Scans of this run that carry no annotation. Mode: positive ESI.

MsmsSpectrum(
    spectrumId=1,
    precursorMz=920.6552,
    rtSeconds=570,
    moz=[87.043, 99.080, 101.095, 115.076, 117.090, 118.093, 157.121, 175.133, 186.127, 215.145, 233.173, 244.167, 273.185, 291.219, 302.204, 331.227, 360.251, 389.248, 447.288, 505.341, 561.366, 563.380, 621.422, 622.424, 677.980, 679.460, 737.492, 738.496, 789.982, 795.551, 916.629, 917.127, 917.632, 918.144, 918.628, 918.977],
    ab=[26, 31, 18, 29, 100, 18, 24, 70, 25, 20, 46, 29, 36, 20, 19, 25, 23, 28, 26, 18, 19, 28, 27, 21, 28, 19, 18, 16, 25, 18, 67, 77, 74, 21, 30, 19]
)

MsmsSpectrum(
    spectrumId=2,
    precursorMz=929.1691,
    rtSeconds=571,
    moz=[81.032, 99.078, 115.073, 117.089, 175.134, 233.174, 273.201, 291.219, 331.209, 389.260, 414.318, 418.284, 429.281, 445.276, 447.293, 503.317, 505.339, 561.365, 563.377, 621.415, 679.458, 735.494, 737.500, 758.548, 795.542, 796.546, 843.563, 845.090, 853.592, 854.595, 869.179, 911.627, 912.626, 926.681, 927.195, 929.168],
    ab=[8, 8, 10, 17, 14, 11, 6, 5, 10, 7, 5, 5, 9, 6, 17, 6, 20, 7, 21, 18, 19, 9, 12, 7, 17, 8, 5, 6, 15, 6, 5, 11, 6, 8, 20, 100]
)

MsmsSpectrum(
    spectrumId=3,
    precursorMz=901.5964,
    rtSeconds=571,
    moz=[81.028, 87.044, 88.048, 99.082, 117.090, 145.089, 175.133, 200.123, 203.129, 206.153, 233.179, 261.168, 417.247, 533.335, 561.349, 563.374, 679.468, 732.529, 736.543, 737.544, 738.499, 795.535, 841.912, 849.582, 878.599, 879.104, 879.609, 892.125, 897.639, 897.684, 898.634, 898.692, 899.126, 899.625, 900.039, 901.601],
    ab=[2, 14, 1, 1, 4, 2, 2, 2, 4, 1, 2, 3, 2, 2, 2, 2, 2, 2, 4, 3, 2, 2, 2, 2, 5, 8, 4, 2, 2, 2, 3, 2, 18, 29, 2, 100]
)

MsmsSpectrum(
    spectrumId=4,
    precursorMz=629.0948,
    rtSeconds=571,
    moz=[81.032, 87.043, 99.080, 101.094, 117.088, 157.099, 175.130, 186.118, 215.149, 244.166, 247.833, 273.187, 302.205, 344.898, 371.247, 389.248, 438.283, 447.290, 448.295, 497.352, 505.335, 554.871, 563.377, 564.377, 619.393, 621.426, 625.498, 626.478, 626.505, 627.453, 629.094],
    ab=[3, 3, 3, 3, 5, 3, 6, 2, 4, 2, 4, 2, 3, 2, 2, 5, 3, 4, 3, 2, 3, 3, 4, 3, 2, 7, 4, 2, 3, 5, 100]
)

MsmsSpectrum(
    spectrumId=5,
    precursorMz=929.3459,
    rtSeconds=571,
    moz=[99.099, 115.094, 117.112, 157.134, 157.149, 175.167, 215.184, 233.219, 273.236, 302.270, 331.270, 371.309, 389.327, 447.380, 448.384, 505.429, 561.467, 563.483, 564.487, 621.540, 622.529, 679.587, 680.592, 737.639, 738.650, 795.696, 796.694, 853.750, 854.745, 911.805, 912.797, 926.869, 927.361, 927.818, 929.345],
    ab=[7, 6, 14, 4, 8, 11, 4, 12, 5, 4, 5, 4, 11, 10, 7, 17, 5, 17, 6, 15, 10, 18, 10, 17, 7, 21, 4, 10, 8, 7, 8, 8, 6, 4, 100]
)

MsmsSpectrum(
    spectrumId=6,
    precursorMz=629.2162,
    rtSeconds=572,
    moz=[81.047, 99.100, 115.096, 117.113, 157.152, 175.168, 186.159, 215.185, 244.210, 247.876, 267.226, 286.912, 287.252, 305.927, 317.231, 380.318, 389.329, 409.350, 438.373, 438.870, 447.380, 505.430, 525.465, 563.482, 621.539, 625.628, 626.620, 627.571, 629.215],
    ab=[4, 2, 3, 5, 3, 3, 3, 4, 4, 6, 2, 2, 2, 2, 2, 2, 3, 2, 3, 2, 4, 6, 2, 3, 6, 3, 4, 4, 100]
)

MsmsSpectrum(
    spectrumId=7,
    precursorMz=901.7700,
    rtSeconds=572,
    moz=[81.047, 87.059, 99.099, 101.113, 117.113, 145.114, 157.152, 200.158, 203.168, 229.186, 233.218, 255.204, 258.208, 371.307, 475.386, 533.427, 587.664, 601.547, 649.541, 736.693, 737.690, 841.716, 842.070, 878.708, 878.767, 879.269, 879.765, 897.820, 898.320, 898.840, 899.299, 899.398, 899.796, 900.146, 900.208, 901.772],
    ab=[2, 11, 1, 2, 3, 1, 2, 2, 2, 1, 1, 2, 1, 1, 1, 1, 1, 2, 1, 4, 1, 1, 1, 1, 6, 6, 3, 2, 1, 2, 27, 2, 37, 2, 1, 100]
)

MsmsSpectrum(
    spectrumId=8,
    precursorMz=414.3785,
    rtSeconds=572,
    moz=[81.084, 83.100, 87.060, 91.073, 109.121, 111.101, 111.135, 133.089, 133.126, 135.142, 150.057, 156.125, 159.140, 161.161, 171.151, 184.212, 189.163, 191.184, 201.205, 203.213, 212.166, 215.219, 217.206, 219.242, 225.170, 225.220, 239.220, 254.264, 296.353, 339.327, 342.353, 371.258, 381.253, 394.468, 412.496, 414.379],
    ab=[8, 8, 8, 8, 8, 8, 8, 8, 8, 19, 11, 9, 9, 10, 10, 11, 14, 11, 24, 8, 15, 19, 10, 9, 9, 7, 8, 9, 8, 12, 10, 9, 13, 8, 51, 100]
)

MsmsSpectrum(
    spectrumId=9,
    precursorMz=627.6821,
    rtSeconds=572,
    moz=[81.061, 99.118, 101.134, 117.134, 186.194, 215.233, 233.263, 244.260, 247.923, 267.280, 286.968, 302.322, 305.990, 306.322, 317.292, 325.341, 331.333, 331.353, 380.389, 380.890, 389.400, 438.455, 438.957, 447.468, 467.485, 467.990, 505.527, 563.590, 621.672, 625.736],
    ab=[50, 39, 23, 68, 71, 26, 34, 30, 54, 77, 28, 40, 48, 26, 22, 29, 25, 26, 23, 21, 41, 29, 26, 50, 26, 21, 54, 34, 36, 100]
)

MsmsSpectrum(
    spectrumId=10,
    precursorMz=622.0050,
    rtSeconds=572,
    moz=[81.059, 99.116, 117.136, 175.199, 176.204, 186.196, 215.228, 233.264, 244.262, 247.926, 248.255, 267.282, 273.288, 305.993, 313.317, 331.332, 371.382, 380.394, 387.385, 389.398, 408.416, 409.424, 438.455, 438.959, 447.464, 467.489, 496.521, 497.024, 505.531, 563.591, 573.575, 618.982, 619.322, 619.606, 619.678, 619.727],
    ab=[17, 23, 84, 26, 17, 24, 23, 30, 28, 33, 18, 24, 21, 25, 17, 27, 18, 22, 24, 37, 18, 31, 28, 22, 25, 22, 20, 21, 34, 29, 18, 23, 17, 100, 26, 25]
)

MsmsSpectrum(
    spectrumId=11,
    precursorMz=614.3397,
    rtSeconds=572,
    moz=[87.076, 99.116, 101.131, 108.129, 115.119, 117.136, 135.154, 137.163, 157.182, 159.201, 166.190, 175.200, 195.228, 195.882, 214.220, 215.211, 215.234, 221.243, 224.261, 233.263, 235.761, 244.258, 253.940, 291.326, 302.319, 319.316, 327.315, 329.335, 389.398, 445.455, 447.442, 447.470, 611.617, 612.108, 612.141, 612.652],
    ab=[20, 45, 29, 39, 27, 100, 14, 22, 14, 14, 36, 72, 19, 30, 31, 18, 36, 15, 23, 58, 17, 14, 19, 20, 14, 25, 14, 19, 31, 14, 14, 18, 38, 17, 20, 19]
)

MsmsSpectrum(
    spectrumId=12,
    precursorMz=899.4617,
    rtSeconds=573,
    moz=[87.077, 99.116, 117.136, 145.143, 175.198, 203.206, 229.229, 261.269, 341.324, 355.378, 533.531, 563.580, 591.594, 621.654, 814.843, 841.903, 842.226, 842.566, 842.885, 849.894, 850.388, 850.915, 878.930, 879.436, 879.916, 880.447, 883.922, 895.461, 895.698, 895.926, 895.997, 896.987, 897.492, 897.652, 897.927, 899.468],
    ab=[75, 15, 9, 7, 13, 17, 13, 10, 8, 8, 12, 7, 7, 7, 6, 14, 15, 8, 11, 7, 8, 8, 45, 44, 17, 9, 8, 12, 7, 9, 8, 17, 21, 7, 9, 100]
)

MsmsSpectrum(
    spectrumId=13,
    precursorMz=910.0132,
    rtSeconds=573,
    moz=[87.076, 99.118, 101.134, 108.126, 115.118, 117.134, 118.137, 137.161, 157.182, 159.195, 173.181, 175.199, 195.225, 200.189, 204.231, 215.230, 224.253, 233.264, 233.759, 262.293, 273.311, 287.290, 291.324, 292.337, 320.353, 320.865, 359.885, 378.423, 407.461, 417.406, 629.638, 765.779, 824.905, 894.454, 906.026, 907.997],
    ab=[87, 21, 31, 39, 54, 89, 14, 13, 49, 12, 14, 100, 12, 12, 25, 11, 28, 69, 18, 33, 12, 12, 30, 13, 15, 16, 11, 12, 17, 19, 12, 19, 14, 11, 11, 31]
)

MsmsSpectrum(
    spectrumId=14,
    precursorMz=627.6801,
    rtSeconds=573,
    moz=[81.062, 99.119, 101.133, 117.135, 157.179, 175.199, 186.194, 215.227, 233.261, 244.258, 247.924, 248.261, 267.282, 273.290, 291.326, 305.988, 317.294, 325.339, 325.674, 345.033, 351.359, 389.401, 409.421, 438.456, 447.466, 467.491, 496.520, 505.526, 563.593, 621.654, 625.732, 627.687],
    ab=[51, 46, 29, 43, 31, 49, 83, 36, 34, 56, 65, 29, 58, 51, 34, 63, 37, 29, 31, 40, 31, 68, 47, 54, 93, 35, 32, 66, 55, 68, 100, 72]
)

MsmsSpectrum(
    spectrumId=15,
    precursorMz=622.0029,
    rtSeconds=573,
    moz=[81.061, 87.075, 99.116, 101.134, 117.135, 157.165, 157.180, 175.201, 186.195, 215.229, 233.264, 234.269, 247.923, 267.276, 273.297, 302.326, 313.314, 331.332, 380.894, 389.397, 409.431, 437.453, 438.454, 438.953, 447.468, 467.488, 496.518, 505.525, 525.551, 563.592, 603.638, 618.648, 618.977, 619.311, 619.605, 619.661],
    ab=[29, 27, 32, 23, 100, 36, 36, 37, 38, 40, 43, 23, 59, 41, 52, 24, 33, 23, 24, 51, 33, 24, 34, 29, 71, 41, 32, 55, 43, 62, 22, 20, 46, 28, 82, 55]
)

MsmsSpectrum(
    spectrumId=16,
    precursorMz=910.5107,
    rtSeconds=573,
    moz=[87.076, 99.118, 101.134, 102.135, 108.126, 115.117, 117.134, 137.158, 157.181, 158.190, 175.199, 176.203, 195.220, 204.230, 215.232, 224.257, 233.144, 233.262, 234.270, 262.296, 291.326, 291.832, 309.366, 320.359, 358.410, 407.464, 417.392, 465.520, 483.532, 505.530, 533.526, 599.666, 657.725, 795.841, 906.994, 907.928],
    ab=[30, 45, 27, 8, 38, 16, 93, 31, 30, 10, 85, 10, 14, 23, 14, 9, 8, 100, 22, 21, 32, 13, 10, 28, 11, 11, 9, 12, 11, 13, 9, 10, 8, 9, 10, 10]
)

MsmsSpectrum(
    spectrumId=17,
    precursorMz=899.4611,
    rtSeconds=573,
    moz=[87.076, 101.133, 117.134, 157.180, 175.199, 203.205, 226.199, 233.264, 244.273, 255.253, 258.261, 559.739, 736.823, 737.801, 795.844, 815.887, 841.894, 842.246, 842.567, 842.897, 843.248, 849.896, 850.902, 856.424, 878.927, 879.437, 879.938, 880.432, 894.951, 895.448, 895.957, 896.989, 897.471, 899.466],
    ab=[51, 6, 6, 6, 13, 12, 7, 18, 7, 9, 7, 6, 20, 8, 8, 10, 18, 9, 16, 9, 8, 9, 9, 10, 29, 36, 15, 17, 6, 8, 10, 25, 12, 100]
)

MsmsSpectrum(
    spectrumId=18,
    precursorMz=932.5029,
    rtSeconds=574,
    moz=[87.076, 99.117, 115.118, 117.133, 157.182, 175.198, 233.265, 244.258, 302.325, 313.316, 331.352, 389.400, 447.462, 505.531, 561.576, 563.591, 621.656, 622.653, 679.719, 680.722, 737.783, 738.786, 795.847, 796.849, 853.914, 854.920, 911.972, 912.980, 921.515, 928.517, 929.000, 929.521, 930.024, 930.527, 932.502],
    ab=[1, 1, 1, 1, 1, 1, 1, 1, 1, 1, 1, 1, 1, 2, 1, 2, 3, 1, 3, 1, 3, 1, 2, 1, 1, 1, 1, 1, 1, 1, 1, 14, 17, 10, 100]
)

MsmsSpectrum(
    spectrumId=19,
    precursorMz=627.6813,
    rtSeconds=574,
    moz=[81.059, 99.120, 117.133, 157.159, 186.193, 215.228, 233.266, 244.254, 244.760, 247.925, 248.260, 267.277, 305.988, 313.318, 317.293, 331.355, 380.390, 389.399, 409.422, 429.447, 438.453, 447.463, 448.469, 467.486, 505.527, 506.531, 563.588, 621.658, 622.677, 625.737],
    ab=[34, 32, 38, 25, 28, 52, 38, 25, 25, 46, 27, 38, 51, 28, 87, 38, 32, 100, 57, 25, 38, 84, 28, 59, 70, 26, 70, 98, 28, 88]
)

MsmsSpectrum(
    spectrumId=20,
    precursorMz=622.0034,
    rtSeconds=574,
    moz=[81.060, 99.118, 101.133, 115.119, 117.135, 157.162, 175.199, 185.186, 186.194, 215.227, 233.263, 244.257, 247.923, 248.258, 267.279, 273.291, 302.320, 313.319, 331.338, 351.363, 380.385, 380.893, 389.401, 409.425, 438.455, 438.960, 447.466, 467.487, 467.983, 496.520, 505.532, 525.552, 563.587, 618.976, 619.602, 619.673],
    ab=[36, 40, 42, 30, 98, 27, 55, 21, 88, 71, 45, 46, 100, 51, 55, 59, 33, 29, 50, 41, 31, 32, 93, 58, 53, 31, 69, 38, 34, 29, 84, 27, 44, 31, 71, 44]
)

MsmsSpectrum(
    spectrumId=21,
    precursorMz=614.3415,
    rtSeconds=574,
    moz=[81.060, 99.115, 101.134, 108.125, 115.120, 117.133, 137.159, 157.182, 166.191, 175.200, 176.205, 186.195, 195.878, 206.220, 215.226, 233.264, 244.255, 244.754, 273.293, 291.323, 302.321, 329.334, 331.353, 369.381, 389.398, 390.404, 447.466, 457.542, 487.509, 505.527, 563.582, 565.602, 611.624, 611.654, 611.696, 612.113],
    ab=[34, 33, 34, 100, 18, 96, 61, 25, 60, 90, 14, 36, 22, 18, 32, 81, 14, 18, 17, 19, 14, 38, 26, 15, 43, 13, 41, 17, 14, 34, 35, 14, 25, 19, 30, 13]
)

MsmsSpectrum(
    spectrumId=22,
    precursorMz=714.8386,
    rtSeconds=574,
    moz=[123.162, 135.169, 147.171, 158.141, 187.220, 197.209, 201.242, 203.219, 211.229, 215.261, 216.262, 217.241, 229.247, 229.282, 243.267, 245.285, 252.256, 257.290, 278.283, 292.304, 295.354, 304.310, 306.313, 321.381, 322.378, 339.397, 340.402, 414.457, 415.462, 416.466, 432.475, 696.821, 710.815, 711.807, 712.815, 714.831],
    ab=[4, 3, 4, 6, 3, 2, 4, 2, 4, 8, 3, 3, 4, 3, 3, 2, 3, 3, 3, 2, 2, 3, 2, 8, 3, 16, 4, 100, 27, 5, 5, 3, 4, 19, 6, 8]
)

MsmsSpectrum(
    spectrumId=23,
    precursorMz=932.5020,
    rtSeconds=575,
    moz=[81.062, 99.117, 115.117, 117.134, 157.182, 175.200, 186.193, 233.263, 273.288, 302.322, 331.336, 389.399, 447.463, 448.467, 505.527, 506.525, 563.593, 564.600, 621.654, 622.658, 679.718, 680.720, 737.780, 738.789, 795.849, 796.851, 853.910, 854.916, 911.969, 912.978, 921.504, 929.026, 929.521, 930.022, 930.526, 932.502],
    ab=[1, 1, 1, 2, 1, 1, 1, 1, 1, 1, 1, 1, 2, 1, 2, 1, 2, 1, 2, 1, 3, 1, 3, 1, 2, 1, 1, 1, 1, 1, 1, 1, 14, 15, 9, 100]
)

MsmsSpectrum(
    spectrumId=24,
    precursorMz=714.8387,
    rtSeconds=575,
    moz=[119.132, 135.168, 147.170, 149.189, 158.138, 159.176, 161.193, 177.194, 187.218, 189.236, 201.239, 211.228, 213.244, 215.261, 225.249, 229.247, 229.280, 231.262, 243.265, 243.297, 278.277, 297.367, 304.306, 306.324, 321.381, 322.383, 339.398, 340.399, 414.457, 415.462, 416.464, 696.824, 710.792, 711.808, 712.814, 714.832],
    ab=[2, 4, 2, 2, 3, 4, 4, 2, 3, 2, 3, 5, 2, 7, 4, 5, 3, 2, 3, 2, 2, 2, 4, 2, 8, 2, 23, 4, 100, 32, 5, 3, 2, 10, 5, 6]
)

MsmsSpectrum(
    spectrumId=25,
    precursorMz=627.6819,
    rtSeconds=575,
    moz=[81.060, 99.116, 117.133, 157.180, 175.198, 186.193, 215.229, 244.262, 247.922, 248.257, 267.279, 273.290, 286.969, 302.323, 305.988, 317.291, 331.341, 380.393, 389.398, 409.422, 409.922, 429.445, 438.957, 447.460, 467.489, 496.518, 505.524, 554.580, 563.587, 621.654, 622.654, 625.738, 627.682],
    ab=[24, 25, 54, 27, 41, 65, 58, 39, 56, 26, 58, 25, 26, 32, 30, 78, 40, 46, 70, 46, 28, 25, 25, 57, 33, 45, 63, 24, 75, 100, 36, 94, 53]
)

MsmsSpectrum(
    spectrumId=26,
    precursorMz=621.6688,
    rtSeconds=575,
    moz=[81.061, 99.117, 108.127, 117.132, 137.158, 157.163, 175.199, 186.196, 215.226, 233.266, 244.259, 247.925, 248.257, 267.280, 273.287, 286.968, 302.326, 313.319, 331.333, 351.357, 371.378, 380.391, 389.398, 409.422, 438.455, 438.962, 447.461, 467.493, 467.990, 496.518, 505.525, 506.531, 554.580, 563.594, 619.314, 619.604],
    ab=[44, 66, 35, 79, 24, 27, 71, 43, 43, 42, 31, 73, 53, 57, 39, 24, 37, 32, 25, 40, 43, 37, 70, 55, 49, 28, 93, 31, 26, 48, 89, 26, 24, 27, 24, 100]
)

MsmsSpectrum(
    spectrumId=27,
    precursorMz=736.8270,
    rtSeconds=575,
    moz=[99.120, 135.168, 157.178, 161.196, 191.179, 199.197, 210.204, 297.304, 301.244, 337.226, 371.416, 415.456, 436.451, 454.461, 455.470, 476.451, 560.641, 585.659, 661.771, 662.773, 690.718, 696.492, 718.829, 719.820, 721.055, 724.620, 728.761, 731.617, 731.715, 732.806, 733.795, 734.275, 734.778, 734.838, 735.248, 736.830],
    ab=[1, 1, 1, 1, 1, 1, 1, 1, 1, 1, 1, 2, 1, 3, 1, 1, 1, 1, 1, 3, 1, 1, 1, 1, 1, 1, 1, 1, 1, 2, 5, 2, 2, 1, 1, 100]
)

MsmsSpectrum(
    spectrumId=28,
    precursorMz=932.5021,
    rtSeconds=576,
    moz=[87.076, 99.118, 101.135, 115.119, 117.133, 175.199, 186.195, 244.261, 273.290, 302.329, 331.345, 389.402, 447.463, 448.467, 505.526, 506.529, 563.592, 621.655, 622.660, 679.718, 680.723, 737.783, 738.783, 795.847, 796.853, 853.909, 854.909, 911.979, 912.977, 921.016, 921.512, 929.005, 929.521, 930.025, 930.525, 932.503],
    ab=[1, 1, 1, 1, 1, 1, 1, 1, 1, 1, 1, 1, 2, 1, 2, 1, 2, 3, 1, 3, 1, 3, 1, 2, 1, 2, 1, 1, 1, 1, 1, 1, 14, 15, 10, 100]
)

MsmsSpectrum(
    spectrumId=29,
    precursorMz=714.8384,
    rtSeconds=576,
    moz=[76.066, 119.131, 135.167, 147.175, 149.187, 158.142, 159.177, 161.192, 177.191, 185.203, 187.221, 199.224, 201.238, 211.226, 215.260, 216.267, 225.249, 229.245, 229.279, 231.260, 239.268, 243.266, 252.255, 257.289, 297.370, 304.307, 321.379, 339.397, 340.404, 414.457, 415.462, 416.464, 432.481, 696.823, 711.809, 712.806],
    ab=[3, 2, 5, 3, 2, 6, 3, 2, 3, 2, 4, 2, 8, 5, 7, 2, 3, 3, 2, 3, 2, 5, 3, 2, 2, 2, 9, 14, 3, 100, 26, 5, 5, 5, 8, 5]
)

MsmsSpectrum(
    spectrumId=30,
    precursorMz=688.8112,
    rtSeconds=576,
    moz=[147.172, 149.189, 161.192, 172.157, 199.228, 201.240, 203.217, 211.227, 215.265, 225.259, 243.300, 257.288, 320.348, 321.378, 339.397, 340.403, 384.474, 401.381, 402.385, 403.388, 414.457, 415.463, 416.472, 457.367, 626.621, 629.648, 647.613, 648.624, 667.872, 668.873, 670.806, 671.796, 685.691, 685.763, 686.715, 686.765],
    ab=[5, 4, 5, 3, 4, 4, 4, 5, 6, 4, 5, 4, 5, 10, 10, 3, 4, 43, 12, 5, 100, 24, 5, 5, 4, 4, 13, 5, 4, 4, 4, 5, 16, 27, 7, 21]
)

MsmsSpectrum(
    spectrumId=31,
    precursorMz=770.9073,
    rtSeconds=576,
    moz=[87.076, 117.133, 123.163, 135.169, 155.164, 176.203, 185.209, 196.072, 301.289, 337.227, 414.461, 483.435, 485.472, 489.544, 501.571, 560.752, 572.755, 573.752, 574.771, 590.778, 591.778, 609.798, 752.895, 753.887, 754.759, 754.910, 766.797, 767.859, 768.816, 768.867],
    ab=[26, 9, 7, 10, 8, 12, 8, 8, 10, 10, 17, 11, 13, 8, 8, 20, 29, 21, 9, 90, 39, 8, 100, 42, 8, 21, 9, 22, 11, 13]
)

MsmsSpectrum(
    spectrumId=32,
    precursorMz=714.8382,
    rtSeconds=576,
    moz=[76.066, 87.074, 147.172, 158.143, 171.181, 187.219, 201.241, 203.251, 211.227, 215.257, 229.245, 229.287, 257.288, 304.304, 306.324, 321.379, 322.385, 339.398, 340.399, 414.391, 414.458, 415.463, 416.465, 432.479, 696.828, 697.823, 710.799, 711.806, 712.817, 714.828],
    ab=[2, 2, 3, 5, 2, 2, 2, 2, 2, 3, 3, 2, 2, 2, 2, 5, 2, 13, 2, 3, 100, 36, 5, 3, 4, 2, 3, 8, 3, 12]
)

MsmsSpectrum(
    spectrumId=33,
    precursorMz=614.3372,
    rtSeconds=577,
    moz=[81.060, 87.076, 99.117, 108.126, 115.118, 117.134, 137.158, 157.165, 157.179, 166.191, 175.201, 177.184, 186.193, 195.878, 215.227, 224.256, 233.264, 244.267, 253.945, 262.307, 273.292, 291.327, 302.318, 331.330, 389.394, 429.446, 447.462, 505.529, 540.242, 561.576, 563.594, 603.646, 611.617, 611.706, 612.103, 612.634],
    ab=[25, 60, 36, 86, 27, 100, 66, 15, 13, 28, 65, 12, 28, 39, 55, 15, 47, 17, 28, 12, 56, 27, 15, 32, 14, 14, 30, 43, 15, 12, 16, 12, 23, 12, 14, 15]
)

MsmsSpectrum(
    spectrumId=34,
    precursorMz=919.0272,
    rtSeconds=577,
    moz=[87.076, 99.117, 101.134, 115.117, 117.135, 157.163, 157.181, 159.199, 175.200, 186.195, 215.229, 233.263, 244.260, 273.292, 273.791, 302.323, 331.350, 360.390, 389.408, 418.454, 447.465, 448.466, 505.526, 563.592, 619.636, 621.656, 679.720, 680.723, 737.780, 738.794, 795.850, 796.846, 853.909, 911.973, 916.975, 917.471],
    ab=[28, 62, 49, 43, 88, 20, 45, 28, 77, 51, 49, 59, 65, 67, 24, 62, 43, 30, 55, 23, 73, 20, 84, 72, 20, 83, 75, 36, 68, 25, 64, 30, 51, 36, 100, 82]
)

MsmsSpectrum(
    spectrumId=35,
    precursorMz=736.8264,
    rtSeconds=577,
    moz=[82.067, 101.089, 117.131, 130.101, 162.199, 175.197, 231.260, 262.297, 273.168, 295.296, 302.332, 307.345, 331.333, 401.414, 414.461, 421.396, 430.444, 434.486, 454.468, 454.808, 483.449, 485.476, 493.180, 547.563, 622.954, 661.758, 689.711, 690.730, 690.766, 733.759, 733.809, 734.262, 734.314, 734.765, 734.846, 736.828],
    ab=[2, 2, 3, 2, 2, 2, 2, 2, 2, 2, 2, 2, 2, 3, 2, 3, 2, 2, 4, 2, 2, 2, 2, 2, 2, 3, 4, 2, 2, 2, 5, 6, 3, 4, 2, 100]
)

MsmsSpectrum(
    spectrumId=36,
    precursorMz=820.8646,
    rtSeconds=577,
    moz=[81.058, 87.076, 99.117, 101.134, 115.117, 117.135, 157.181, 175.199, 233.261, 235.757, 253.793, 264.285, 299.980, 337.225, 461.410, 475.473, 673.693, 769.327, 797.852, 800.757, 816.385, 816.885, 816.934, 817.393, 817.733, 817.882, 817.937, 817.974, 818.380, 818.768, 818.888, 820.867],
    ab=[6, 8, 11, 6, 7, 15, 4, 12, 11, 3, 6, 8, 3, 4, 3, 6, 3, 4, 11, 6, 10, 8, 5, 6, 4, 6, 5, 4, 37, 3, 41, 100]
)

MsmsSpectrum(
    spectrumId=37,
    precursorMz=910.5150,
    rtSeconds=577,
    moz=[87.075, 99.117, 101.134, 108.125, 115.118, 116.122, 117.134, 137.157, 157.179, 166.193, 175.199, 186.200, 195.225, 200.200, 204.231, 215.258, 233.265, 233.771, 251.282, 262.295, 262.801, 291.328, 320.363, 320.862, 349.395, 367.406, 368.424, 467.484, 627.626, 657.728, 715.775, 738.817, 864.910, 893.949, 908.474, 908.949],
    ab=[42, 28, 31, 34, 36, 10, 100, 19, 31, 14, 93, 10, 15, 15, 19, 11, 65, 15, 11, 32, 16, 69, 24, 11, 48, 15, 11, 11, 12, 15, 10, 11, 16, 10, 19, 10]
)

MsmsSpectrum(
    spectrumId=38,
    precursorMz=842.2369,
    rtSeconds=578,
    moz=[87.077, 117.133, 157.165, 186.197, 217.189, 235.236, 467.475, 496.525, 497.033, 526.053, 526.552, 583.611, 613.154, 621.658, 679.717, 737.780, 757.298, 783.826, 795.839, 821.365, 838.944, 839.585, 839.881, 840.253, 840.581, 842.237],
    ab=[6, 7, 5, 8, 5, 5, 4, 8, 4, 6, 4, 5, 6, 7, 7, 11, 4, 5, 5, 5, 7, 5, 7, 18, 40, 100]
)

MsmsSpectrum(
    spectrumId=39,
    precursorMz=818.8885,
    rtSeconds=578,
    moz=[87.076, 99.119, 101.107, 117.137, 157.182, 175.203, 186.195, 197.219, 233.265, 261.284, 291.330, 372.392, 380.900, 489.582, 514.546, 518.399, 577.298, 603.641, 659.693, 668.063, 735.760, 785.778, 791.824, 792.830, 797.853, 798.353, 798.856, 814.840, 814.912, 815.338, 815.871, 815.925, 816.364, 816.872, 817.384, 818.897],
    ab=[8, 9, 19, 19, 45, 17, 9, 7, 19, 8, 10, 9, 9, 8, 8, 7, 8, 14, 9, 8, 9, 15, 8, 10, 32, 21, 13, 27, 8, 42, 100, 30, 80, 34, 19, 51]
)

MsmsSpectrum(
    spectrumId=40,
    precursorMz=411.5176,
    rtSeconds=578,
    moz=[81.097, 95.120, 105.065, 115.123, 123.163, 135.176, 143.138, 145.155, 148.143, 149.149, 161.133, 161.154, 163.175, 163.208, 172.073, 175.179, 177.225, 200.205, 213.241, 215.228, 227.255, 239.270, 257.139, 257.286, 265.313, 286.071, 338.258, 371.316, 373.106, 386.422, 389.427, 389.936, 399.955, 409.429, 409.463],
    ab=[52, 84, 29, 25, 35, 63, 25, 27, 29, 29, 57, 98, 67, 43, 29, 100, 47, 27, 27, 25, 36, 49, 40, 27, 25, 30, 27, 25, 37, 28, 29, 29, 40, 35, 51]
)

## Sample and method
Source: Homo sapiens
MS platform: maXis
Study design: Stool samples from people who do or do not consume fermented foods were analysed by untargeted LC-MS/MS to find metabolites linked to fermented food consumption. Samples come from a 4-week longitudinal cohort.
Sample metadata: material: feces
Data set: Danone fermentation study
Accession: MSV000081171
